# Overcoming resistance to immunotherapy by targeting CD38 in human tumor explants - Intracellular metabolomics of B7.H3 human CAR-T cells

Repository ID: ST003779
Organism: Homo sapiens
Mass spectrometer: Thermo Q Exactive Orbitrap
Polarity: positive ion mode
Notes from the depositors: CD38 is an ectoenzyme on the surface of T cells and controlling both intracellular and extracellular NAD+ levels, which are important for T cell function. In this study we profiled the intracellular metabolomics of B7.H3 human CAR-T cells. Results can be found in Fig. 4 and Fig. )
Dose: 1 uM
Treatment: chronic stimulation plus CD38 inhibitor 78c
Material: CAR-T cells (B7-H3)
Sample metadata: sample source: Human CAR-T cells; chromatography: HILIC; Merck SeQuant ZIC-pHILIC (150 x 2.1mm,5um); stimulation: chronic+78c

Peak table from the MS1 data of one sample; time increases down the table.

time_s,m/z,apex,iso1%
132,194.081,4.0e5,-
132,260.103,3.9e5,-
132,173.092,3.9e5,-
132,233.092,3.7e5,-
132,246.087,3.7e5,-
132,304.129,3.5e5,-
132,184.170,3.5e5,-
132,290.114,3.5e5,-
132,400.244,3.4e5,-
132,210.076,3.4e5,-
132,261.098,3.3e5,-
132,269.077,3.2e5,-
133,97.076,2.4e6,-
133,169.109,2.4e6,-
133,181.109,2.3e6,-
133,194.104,2.3e6,-
133,170.093,2.3e6,-
133,220.120,2.2e6,-
133,126.066,2.2e6,-
133,261.131,2.1e6,-
133,227.103,2.1e6,-
133,138.066,2.0e6,-
133,207.124,2.0e6,-
133,217.120,2.0e6,-
133,206.104,2.0e6,-
133,168.113,2.0e6,-
133,156.077,1.9e6,-
133,164.082,1.9e6,-
133,326.135,1.9e6,22
133,165.077,1.9e6,-
133,115.087,1.8e6,-
133,202.109,1.8e6,-
133,126.103,1.8e6,-
133,113.071,1.8e6,-
133,232.119,1.8e6,-
133,144.113,1.7e6,-
133,347.085,1.7e6,-
133,225.087,1.7e6,-
133,209.103,1.6e6,-
133,164.093,1.6e6,-
133,139.098,1.6e6,-
133,102.066,1.6e6,-
133,191.093,1.6e6,-
133,178.109,1.5e6,-
133,205.109,1.5e6,-
133,310.103,1.5e6,-
133,176.093,1.5e6,-
133,197.104,1.5e6,-
133,145.097,1.5e6,-
133,138.103,1.4e6,-
133,177.113,1.4e6,-
133,218.103,1.4e6,-
133,165.113,1.4e6,-
133,127.087,1.4e6,-
133,188.093,1.4e6,-
133,161.082,1.4e6,-
133,284.133,1.4e6,-
133,117.066,1.3e6,-
133,296.124,1.3e6,-
133,130.098,1.3e6,-
133,184.108,1.3e6,-
133,174.149,1.3e6,-
133,216.124,1.3e6,-
133,150.103,1.3e6,-
133,189.114,1.3e6,-
133,234.135,1.2e6,-
133,111.092,1.2e6,-
133,114.066,1.2e6,-
133,211.119,1.2e6,-
133,142.098,1.2e6,-
133,128.082,1.2e6,-
133,294.109,1.2e6,-
133,183.088,1.2e6,-
133,116.082,1.2e6,-
133,195.088,1.1e6,-
133,148.087,1.1e6,-
133,142.061,1.1e6,-
133,204.125,1.1e6,-
133,131.082,1.1e6,-
133,168.077,1.0e6,-
133,173.082,1.0e6,-
133,229.120,1.0e6,-
133,153.077,9.9e5,-
133,134.071,9.7e5,-
133,246.135,9.5e5,-
133,187.098,8.8e5,-
133,244.119,8.6e5,-
133,180.088,8.5e5,-
133,153.102,8.5e5,-
133,143.082,8.2e5,-
133,218.212,8.2e5,-
133,204.087,8.1e5,-
133,196.108,8.0e5,-
133,211.108,8.0e5,-
133,235.119,7.8e5,-
133,219.124,7.7e5,-
133,177.077,7.2e5,-
133,150.066,6.9e5,-
133,162.076,6.8e5,-
133,203.093,6.5e5,-
